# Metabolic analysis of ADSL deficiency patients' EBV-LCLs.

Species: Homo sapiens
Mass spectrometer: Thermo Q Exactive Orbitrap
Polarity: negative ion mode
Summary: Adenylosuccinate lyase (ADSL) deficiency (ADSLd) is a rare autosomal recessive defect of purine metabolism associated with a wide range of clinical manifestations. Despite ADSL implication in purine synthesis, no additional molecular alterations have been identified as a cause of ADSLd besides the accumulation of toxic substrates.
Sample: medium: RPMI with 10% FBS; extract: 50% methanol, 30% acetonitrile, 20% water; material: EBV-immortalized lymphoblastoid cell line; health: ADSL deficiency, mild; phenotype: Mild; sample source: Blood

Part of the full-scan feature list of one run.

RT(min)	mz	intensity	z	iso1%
11.61	134.047	4.1e5	-	-
11.61	179.031	1.3e5	-	-
11.61	285.021	1.1e5	-	-
11.61	179.078	7.7e4	-	-
11.61	171.041	6.0e4	-	-
11.61	160.849	5.4e4	-	-
11.61	260.089	5.0e4	-	-
11.64	168.991	5.0e5	-	-
11.64	222.062	2.7e5	-	-
11.64	239.023	1.7e5	-	-
11.64	350.166	7.3e4	-	-
11.64	223.046	6.8e4	-	-
11.64	299.015	6.2e4	-	-
11.64	99.020	5.6e4	-	-
11.66	258.982	5.6e5	1	9
11.66	125.024	2.1e5	-	-
11.66	159.030	1.5e5	-	-
11.66	235.014	1.5e5	-	-
11.66	219.049	1.4e5	-	-
11.66	239.077	9.5e4	-	-
11.66	257.034	9.3e4	-	-
11.66	307.003	8.5e4	-	-
11.66	124.007	8.3e4	-	-
11.66	207.087	6.8e4	-	-
11.66	87.020	5.2e4	-	-
11.66	239.035	5.0e4	-	-
11.66	269.140	4.9e4	-	-
11.68	98.025	5.3e5	-	-
11.68	201.038	4.8e5	-	-
11.68	121.041	4.2e5	-	-
11.68	225.062	3.1e5	-	-
11.68	263.039	2.8e5	-	-
11.68	241.031	2.5e5	-	-
11.68	193.072	1.6e5	-	-
11.68	99.056	1.5e5	-	-
11.68	245.028	1.5e5	-	-
11.68	221.067	7.1e4	-	-
11.68	244.119	6.6e4	-	-
11.68	253.218	6.3e4	-	-
11.68	346.995	5.8e4	-	-
11.68	219.036	4.6e4	-	-
11.70	417.189	4.2e5	1	25
11.70	87.009	3.9e5	-	-
11.70	349.162	3.4e5	-	-
11.70	76.970	3.3e5	-	-
11.70	392.566	3.0e5	-	-
11.70	136.991	2.4e5	-	-
11.70	221.012	1.8e5	-	-
11.70	177.040	1.4e5	-	-
11.70	278.982	1.3e5	-	-
11.70	639.049	1.2e5	-	-
11.70	628.558	1.1e5	-	-
11.70	100.004	7.7e4	-	-
11.70	712.041	7.0e4	-	-
11.70	313.045	6.9e4	-	-
11.70	144.030	5.3e4	-	-
11.70	321.508	5.2e4	-	-
11.70	294.180	4.8e4	-	-
11.72	210.029	5.7e5	-	-
11.72	73.030	5.0e5	-	-
11.72	80.012	4.6e5	-	-
11.72	650.040	4.2e5	1	18
11.72	134.961	1.3e5	-	-
11.72	672.022	1.3e5	-	-
11.72	141.019	1.3e5	-	-
11.72	179.082	1.2e5	-	-
11.72	644.023	9.9e4	-	-
11.72	140.986	9.0e4	-	-
11.72	650.540	7.1e4	2	108
11.72	494.048	6.9e4	-	-
11.72	756.004	6.4e4	-	-
11.72	127.015	6.3e4	-	-
11.72	371.066	5.9e4	-	-
11.72	225.077	5.5e4	-	-
11.72	299.150	5.5e4	-	-
11.72	661.029	5.4e4	-	-
11.72	247.083	4.9e4	-	-
11.72	223.109	4.8e4	-	-
11.72	317.001	4.6e4	-	-
11.72	153.056	4.5e4	-	-
11.74	125.900	2.4e5	-	-
11.74	191.056	1.8e5	-	-
11.74	179.033	1.2e5	-	-
11.74	232.010	9.2e4	-	-
11.74	179.071	6.7e4	-	-
11.74	411.090	6.1e4	-	-
11.74	307.167	5.9e4	-	-
11.74	192.018	5.7e4	-	-
11.74	115.051	5.4e4	-	-
11.74	183.103	5.3e4	-	-
11.74	193.087	5.1e4	-	-
11.74	206.067	5.0e4	-	-
11.74	283.119	4.8e4	-	-
11.74	139.077	4.4e4	-	-
11.76	273.038	9.9e4	-	-
11.76	141.056	7.7e4	-	-
11.76	208.935	7.3e4	-	-
11.76	226.109	6.2e4	-	-
11.76	123.009	5.4e4	-	-
11.76	169.051	5.0e4	-	-
